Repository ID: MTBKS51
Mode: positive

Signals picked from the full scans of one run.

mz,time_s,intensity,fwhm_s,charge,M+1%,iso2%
488.393,1025,7.7e1,6,-,-,-
609.512,1025,7.5e1,5,-,-,-
413.284,1025,5.5e1,9,-,-,-
472.381,1025,5.4e1,3,-,-,-
355.291,1025,5.1e1,8,-,-,-
458.352,1025,4.8e1,6,-,-,-
724.643,1025,4.7e1,7,-,-,-
785.644,1025,4.3e1,5,-,-,-
624.627,1026,1.1e2,3,-,-,-
493.444,1026,1.1e2,21,-,-,-
644.605,1026,1.1e2,12,-,-,-
478.430,1026,8.7e1,6,-,-,-
500.407,1026,6.6e1,11,-,-,-
313.234,1026,6.3e1,8,-,-,-
832.253,1026,5.3e1,8,-,-,-
732.722,1026,4.4e1,7,-,-,-
832.647,1026,4.1e1,5,-,-,-
802.640,1026,3.6e1,5,-,-,-
575.508,1026,1.1e2,4,-,-,-
684.574,1026,1.1e2,6,-,-,-
676.659,1026,9.8e1,6,-,-,-
597.502,1026,9.1e1,5,-,-,-
443.337,1026,9.1e1,8,-,-,-
653.562,1026,8.5e1,6,-,-,-
716.696,1026,5.5e1,10,-,-,-
706.537,1026,3.3e1,4,-,-,-
559.483,1027,1.2e2,14,-,-,-
506.451,1027,1.1e2,6,-,-,-
495.460,1027,1.1e2,15,-,-,-
627.524,1027,1.0e2,3,-,-,-
429.316,1027,9.0e1,16,-,-,-
478.418,1027,9.0e1,4,-,-,-
436.378,1027,8.7e1,3,-,-,-
611.637,1027,5.2e1,5,-,-,-
583.609,1027,5.2e1,9,-,-,-
770.644,1027,5.0e1,4,-,-,-
761.594,1027,3.9e1,5,-,-,-
251.187,1027,3.6e1,8,-,-,-
673.571,1027,1.0e2,5,-,-,-
674.650,1027,8.5e1,6,-,-,-
690.669,1027,7.8e1,3,-,-,-
688.524,1027,7.4e1,6,-,-,-
435.366,1027,7.2e1,45,-,-,-
434.372,1027,5.6e1,4,-,-,-
547.373,1027,4.5e1,3,-,-,-
718.720,1027,4.3e1,5,-,-,-
499.398,1028,1.2e2,10,-,-,-
380.328,1028,1.0e2,12,-,-,-
501.408,1028,9.5e1,9,-,-,-
671.560,1028,9.4e1,10,-,-,-
669.576,1028,8.8e1,4,-,-,-
639.543,1028,7.9e1,4,-,-,-
533.362,1028,7.8e1,17,-,-,-
313.238,1028,7.4e1,4,-,-,-
291.252,1028,5.4e1,34,-,-,-
694.720,1028,5.0e1,3,-,-,-
354.285,1028,4.8e1,4,-,-,-
402.292,1028,4.4e1,6,-,-,-
507.457,1028,1.2e2,28,-,-,-
545.469,1028,1.2e2,13,-,-,-
518.457,1028,1.1e2,17,-,-,-
423.354,1028,1.0e2,12,-,-,-
583.496,1028,1.0e2,5,-,-,-
457.346,1028,7.9e1,5,-,-,-
611.526,1028,7.8e1,7,-,-,-
553.553,1028,7.6e1,6,-,-,-
554.455,1028,7.5e1,6,-,-,-
635.629,1028,7.1e1,5,-,-,-
660.499,1028,6.6e1,6,-,-,-
368.310,1028,6.4e1,6,-,-,-
448.381,1028,6.0e1,8,-,-,-
426.393,1028,5.6e1,6,-,-,-
215.127,1028,4.2e1,6,-,-,-
459.345,1029,1.2e2,4,-,-,-
479.423,1029,1.2e2,10,-,-,-
451.394,1029,1.2e2,53,-,-,-
547.493,1029,1.1e2,4,-,-,-
541.440,1029,1.0e2,18,-,-,-
464.407,1029,9.8e1,14,-,-,-
492.443,1029,9.8e1,5,-,-,-
540.438,1029,8.9e1,5,-,-,-
746.579,1029,8.4e1,5,-,-,-
446.345,1029,7.7e1,11,-,-,-
402.297,1029,6.8e1,4,-,-,-
430.328,1029,4.1e1,5,-,-,-
229.139,1029,3.9e1,6,-,-,-
532.474,1029,1.0e2,10,-,-,-
509.476,1029,1.0e2,15,-,-,-
655.560,1029,9.4e1,5,-,-,-
439.393,1029,9.4e1,20,-,-,-
453.406,1029,8.9e1,8,-,-,-
555.454,1029,7.6e1,8,-,-,-
630.472,1029,6.0e1,4,-,-,-
711.615,1029,5.8e1,7,-,-,-
790.601,1029,5.7e1,5,-,-,-
538.165,1029,5.3e1,5,-,-,-
920.720,1029,4.9e1,6,-,-,-
358.262,1029,4.1e1,8,-,-,-
701.601,1030,9.9e1,7,-,-,-
467.427,1030,9.6e1,18,-,-,-
660.639,1030,9.0e1,4,-,-,-
711.605,1030,6.5e1,8,-,-,-
702.698,1030,5.1e1,10,-,-,-
444.344,1030,5.0e1,5,-,-,-
732.732,1030,3.8e1,5,-,-,-
607.591,1030,1.1e2,6,-,-,-
616.476,1030,1.0e2,8,-,-,-
661.609,1030,1.0e2,4,-,-,-
671.580,1030,9.5e1,4,-,-,-
488.401,1030,7.8e1,7,-,-,-
313.235,1030,7.5e1,5,-,-,-
383.333,1030,6.9e1,16,-,-,-
369.315,1030,4.5e1,4,-,-,-
540.541,1031,1.2e2,20,-,-,-
537.507,1031,1.2e2,11,-,-,-
379.304,1031,1.2e2,11,-,-,-
575.514,1031,1.1e2,3,-,-,-
477.410,1031,1.1e2,27,-,-,-
475.396,1031,1.1e2,23,-,-,-
539.527,1031,1.1e2,11,-,-,-
558.478,1031,1.0e2,4,-,-,-
613.519,1031,1.0e2,4,-,-,-
525.508,1031,9.3e1,17,-,-,-
421.348,1031,8.9e1,21,-,-,-
367.310,1031,5.8e1,5,-,-,-
651.657,1031,5.5e1,4,-,-,-
612.181,1031,5.4e1,7,-,-,-
409.362,1031,4.7e1,3,-,-,-
195.124,1031,4.3e1,14,-,-,-
503.419,1031,1.2e2,6,-,-,-
415.301,1031,1.1e2,13,-,-,-
530.450,1031,1.0e2,7,-,-,-
408.359,1031,8.7e1,23,-,-,-
703.548,1031,8.5e1,5,-,-,-
716.553,1031,7.6e1,14,-,-,-
462.392,1031,7.3e1,15,-,-,-
707.493,1031,5.5e1,8,-,-,-
760.582,1031,4.7e1,2,-,-,-
392.299,1031,4.7e1,4,-,-,-
182.191,1031,4.5e1,8,-,-,-
624.206,1031,3.4e1,5,-,-,-
481.441,1032,1.1e2,14,-,-,-
394.339,1032,8.3e1,9,-,-,-
681.593,1032,6.5e1,3,-,-,-
745.576,1032,5.6e1,4,-,-,-
570.599,1032,4.6e1,11,-,-,-
906.270,1032,4.3e1,6,-,-,-
768.668,1032,3.9e1,5,-,-,-
112.087,1032,3.2e1,4,-,-,-
418.329,1032,3.2e1,5,-,-,-
493.439,1032,1.1e2,11,-,-,-
533.470,1032,1.1e2,9,-,-,-
515.429,1032,1.0e2,18,-,-,-
489.411,1032,1.0e2,5,-,-,-
516.434,1032,8.7e1,13,-,-,-
102.091,1032,8.4e1,23,-,-,-
458.359,1032,4.7e1,7,-,-,-
352.306,1032,4.4e1,5,-,-,-
693.505,1032,3.9e1,5,-,-,-
251.181,1032,3.6e1,3,-,-,-
585.506,1033,1.2e2,5,-,-,-
554.559,1033,1.2e2,22,-,-,-
546.491,1033,1.2e2,13,-,-,-
479.429,1033,1.1e2,7,-,-,-
698.609,1033,1.1e2,19,-,-,-
717.565,1033,6.5e1,9,-,-,-
718.698,1033,5.6e1,6,-,-,-
597.609,1033,5.5e1,2,-,-,-
430.335,1033,3.5e1,4,-,-,-
670.589,1033,1.2e2,19,-,-,-
463.398,1033,1.2e2,8,-,-,-
495.449,1033,1.2e2,8,-,-,-
504.446,1033,1.1e2,13,-,-,-
627.538,1033,1.1e2,17,-,-,-
411.356,1033,9.0e1,23,-,-,-
715.594,1033,6.5e1,4,-,-,-
716.694,1033,5.9e1,3,-,-,-
727.633,1033,5.8e1,5,-,-,-
331.204,1033,4.1e1,4,-,-,-
832.254,1033,3.6e1,4,-,-,-
644.504,1034,9.3e1,9,-,-,-
478.422,1034,9.1e1,6,-,-,-
399.309,1034,8.4e1,3,-,-,-
555.553,1034,5.6e1,4,-,-,-
402.290,1034,5.6e1,3,-,-,-
383.328,1034,5.6e1,6,-,-,-
532.475,1034,1.2e2,8,-,-,-
642.554,1034,1.1e2,4,-,-,-
613.531,1034,8.9e1,4,-,-,-
502.421,1034,8.7e1,5,-,-,-
476.405,1034,7.8e1,8,-,-,-
322.294,1034,6.2e1,15,-,-,-
146.984,1034,6.0e1,25,-,-,-
743.618,1034,5.1e1,4,-,-,-
523.491,1035,1.2e2,24,-,-,-
563.522,1035,1.1e2,5,-,-,-
480.437,1035,1.1e2,5,-,-,-
443.335,1035,1.1e2,22,-,-,-
660.633,1035,1.1e2,9,-,-,-
597.505,1035,9.7e1,4,-,-,-
696.609,1035,7.8e1,5,-,-,-
717.553,1035,6.4e1,5,-,-,-
409.355,1035,5.8e1,6,-,-,-
406.331,1035,4.1e1,11,-,-,-
369.306,1035,3.9e1,2,-,-,-
584.617,1035,3.8e1,6,-,-,-
596.607,1035,1.2e2,3,-,-,-
551.516,1035,1.1e2,5,-,-,-
492.440,1035,1.1e2,10,-,-,-
513.422,1035,1.1e2,7,-,-,-
676.668,1035,9.9e1,8,-,-,-
674.651,1035,9.5e1,7,-,-,-
417.311,1035,7.8e1,11,-,-,-
747.564,1035,6.4e1,4,-,-,-
714.617,1036,1.2e2,4,-,-,-
273.167,1036,1.2e2,22,-,-,-
527.433,1036,1.1e2,12,-,-,-
559.479,1036,1.1e2,8,-,-,-
577.542,1036,1.1e2,8,-,-,-
567.559,1036,8.7e1,3,-,-,-
530.442,1036,8.7e1,3,-,-,-
730.588,1036,6.1e1,4,-,-,-
335.281,1037,1.1e2,4,-,-,-
644.605,1037,1.1e2,12,-,-,-
659.526,1037,1.1e2,7,-,-,-
481.432,1037,1.0e2,3,-,-,-
459.346,1037,9.8e1,5,-,-,-
447.360,1037,9.7e1,12,-,-,-
393.319,1037,9.4e1,22,-,-,-
429.312,1037,9.0e1,4,-,-,-
581.579,1037,9.0e1,4,-,-,-
596.508,1037,8.2e1,11,-,-,-
420.338,1037,7.9e1,14,-,-,-
471.370,1037,6.8e1,4,-,-,-
385.298,1037,6.4e1,4,-,-,-
577.397,1037,5.7e1,10,-,-,-
229.143,1037,5.1e1,7,-,-,-
509.469,1037,1.1e2,8,-,-,-
455.372,1037,8.5e1,4,-,-,-
525.406,1037,6.0e1,9,-,-,-
291.252,1037,5.4e1,21,-,-,-
500.401,1037,5.4e1,5,-,-,-
565.447,1037,5.3e1,4,-,-,-
693.483,1037,4.8e1,7,-,-,-
791.604,1037,3.5e1,4,-,-,-
521.468,1038,1.2e2,4,-,-,-
605.557,1038,1.2e2,4,-,-,-
367.316,1038,6.2e1,20,-,-,-
666.697,1038,5.2e1,7,-,-,-
791.586,1038,4.8e1,6,-,-,-
444.346,1038,4.8e1,7,-,-,-
452.404,1038,1.2e2,16,-,-,-
670.578,1038,1.2e2,3,-,-,-
499.402,1038,9.9e1,9,-,-,-
616.584,1038,9.3e1,3,-,-,-
726.633,1038,9.1e1,7,-,-,-
422.368,1038,6.7e1,5,-,-,-
688.678,1038,6.4e1,7,-,-,-
460.370,1038,5.1e1,4,-,-,-
382.333,1038,4.0e1,7,-,-,-
519.450,1039,1.2e2,8,-,-,-
487.385,1039,1.2e2,3,-,-,-
702.549,1039,1.1e2,7,1,72,-
509.476,1039,1.1e2,8,-,-,-
575.516,1039,1.1e2,6,-,-,-
747.551,1039,1.0e2,2,-,-,-
338.345,1039,9.5e1,4,-,-,-
478.429,1039,9.0e1,15,-,-,-
595.593,1039,8.8e1,3,-,-,-
490.425,1039,8.7e1,20,-,-,-
423.354,1039,8.3e1,10,-,-,-
526.537,1039,7.8e1,11,-,-,-
539.430,1039,7.7e1,6,-,-,-
489.337,1039,7.5e1,5,-,-,-
462.400,1039,6.5e1,5,-,-,-
474.389,1039,6.5e1,7,-,-,-
448.382,1039,5.4e1,3,-,-,-
498.499,1039,5.3e1,9,-,-,-
457.352,1039,5.2e1,3,-,-,-
745.571,1039,5.0e1,4,-,-,-
773.619,1039,4.2e1,6,-,-,-
491.424,1039,1.2e2,7,-,-,-
481.442,1039,8.7e1,8,-,-,-
540.550,1039,8.6e1,7,-,-,-
597.498,1039,8.0e1,6,-,-,-
793.581,1039,4.7e1,3,-,-,-
804.603,1039,4.6e1,6,-,-,-
291.259,1039,4.5e1,3,-,-,-
505.317,1039,3.6e1,6,-,-,-
667.578,1040,9.5e1,6,-,-,-
731.503,1040,9.7e1,4,-,-,-
703.566,1040,9.2e1,4,-,-,-
488.397,1040,7.8e1,7,-,-,-
711.591,1040,6.9e1,4,-,-,-
772.630,1040,4.7e1,4,-,-,-
694.712,1040,4.3e1,12,-,-,-
369.315,1040,4.1e1,7,-,-,-
413.377,1040,3.2e1,4,-,-,-
379.309,1041,1.1e2,9,-,-,-
680.487,1041,1.0e2,6,-,-,-
616.475,1041,9.7e1,6,-,-,-
746.570,1041,9.4e1,21,-,-,-
727.621,1041,6.0e1,5,-,-,-
336.298,1041,5.2e1,21,-,-,-
349.294,1041,5.1e1,14,-,-,-
195.123,1041,4.4e1,5,-,-,-
554.551,1041,1.1e2,6,-,-,-
459.353,1041,1.1e2,17,-,-,-
623.528,1041,8.3e1,6,-,-,-
672.634,1041,8.0e1,12,-,-,-
399.310,1041,7.7e1,8,-,-,-
512.517,1041,6.7e1,5,-,-,-
749.569,1041,5.7e1,2,-,-,-
511.392,1041,5.2e1,8,-,-,-
455.388,1042,1.0e2,4,-,-,-
466.425,1042,8.8e1,4,-,-,-
420.341,1042,6.6e1,8,-,-,-
725.622,1042,5.4e1,5,-,-,-
774.589,1042,4.5e1,5,-,-,-
503.425,1042,1.2e2,11,-,-,-
480.441,1042,1.1e2,4,-,-,-
559.486,1042,1.0e2,5,-,-,-
597.512,1042,9.6e1,4,-,-,-
540.440,1042,8.8e1,6,-,-,-
423.347,1042,7.6e1,4,-,-,-
421.345,1042,7.0e1,7,-,-,-
715.595,1042,6.9e1,5,-,-,-
457.361,1042,4.6e1,5,-,-,-
215.127,1042,4.5e1,5,-,-,-
997.717,1042,4.1e1,3,-,-,-
833.631,1042,3.7e1,5,-,-,-
746.742,1042,3.2e1,4,-,-,-
635.589,1043,1.2e2,6,-,-,-
533.477,1043,1.2e2,16,-,-,-
569.479,1043,1.1e2,11,-,-,-
526.529,1043,9.3e1,7,-,-,-
624.537,1043,7.6e1,11,-,-,-
733.569,1043,7.2e1,5,-,-,-
727.634,1043,7.2e1,5,-,-,-
681.609,1043,6.3e1,4,-,-,-
430.317,1043,4.2e1,6,-,-,-
251.186,1043,3.7e1,8,-,-,-
444.354,1043,3.5e1,4,-,-,-
577.535,1043,1.2e2,8,-,-,-
674.630,1043,1.2e2,6,-,-,-
513.414,1043,1.1e2,8,-,-,-
477.416,1043,1.1e2,7,-,-,-
575.432,1043,8.8e1,4,-,-,-
464.408,1043,8.7e1,4,-,-,-
439.392,1043,8.6e1,6,-,-,-
609.619,1043,7.3e1,3,-,-,-
948.735,1043,6.9e1,4,1,69,-
704.698,1043,6.9e1,3,-,-,-
417.321,1043,6.6e1,6,-,-,-
537.503,1044,1.2e2,14,-,-,-
467.412,1044,1.1e2,3,-,-,-
405.314,1044,7.7e1,10,-,-,-
371.272,1044,6.8e1,3,-,-,-
659.630,1044,4.7e1,5,-,-,-
532.470,1044,1.1e2,19,-,-,-
904.693,1044,1.0e2,3,1,66,-
544.473,1044,9.9e1,13,-,-,-
612.171,1044,8.7e1,4,-,-,-
380.330,1044,7.9e1,3,-,-,-
687.541,1044,5.7e1,4,-,-,-
679.450,1044,3.8e1,5,-,-,-
561.499,1045,1.2e2,4,-,-,-
499.405,1045,1.1e2,4,-,-,-
772.241,1045,8.7e1,3,1,75,-
909.658,1045,8.1e1,3,-,-,-
403.297,1045,4.8e1,3,-,-,-
409.357,1045,4.8e1,5,-,-,-
466.411,1045,9.5e1,6,-,-,-
712.621,1045,9.5e1,10,-,-,-
467.420,1045,9.5e1,6,-,-,-
865.630,1045,9.0e1,5,-,-,-
583.480,1045,7.6e1,3,-,-,-
740.642,1045,7.3e1,4,-,-,-
448.387,1045,6.8e1,17,-,-,-
650.639,1046,1.2e2,3,-,-,-
589.543,1046,9.0e1,4,-,-,-
685.595,1046,8.3e1,6,-,-,-
368.303,1046,6.5e1,6,-,-,-
645.608,1046,6.1e1,4,-,-,-
460.369,1046,6.1e1,6,-,-,-
585.493,1046,1.2e2,4,-,-,-
596.602,1046,1.2e2,5,-,-,-
379.305,1046,9.1e1,12,-,-,-
713.617,1046,7.6e1,14,-,-,-
399.316,1046,7.0e1,6,-,-,-
830.663,1046,5.5e1,3,-,-,-
692.705,1046,5.4e1,3,-,-,-
741.626,1046,4.9e1,3,-,-,-
831.660,1046,4.7e1,4,-,-,-
874.692,1046,4.6e1,4,-,-,-
832.653,1046,3.3e1,6,-,-,-
512.412,1047,1.2e2,5,-,-,-
491.429,1047,1.2e2,13,-,-,-
584.498,1047,1.2e2,6,-,-,-
591.557,1047,1.1e2,16,-,-,-
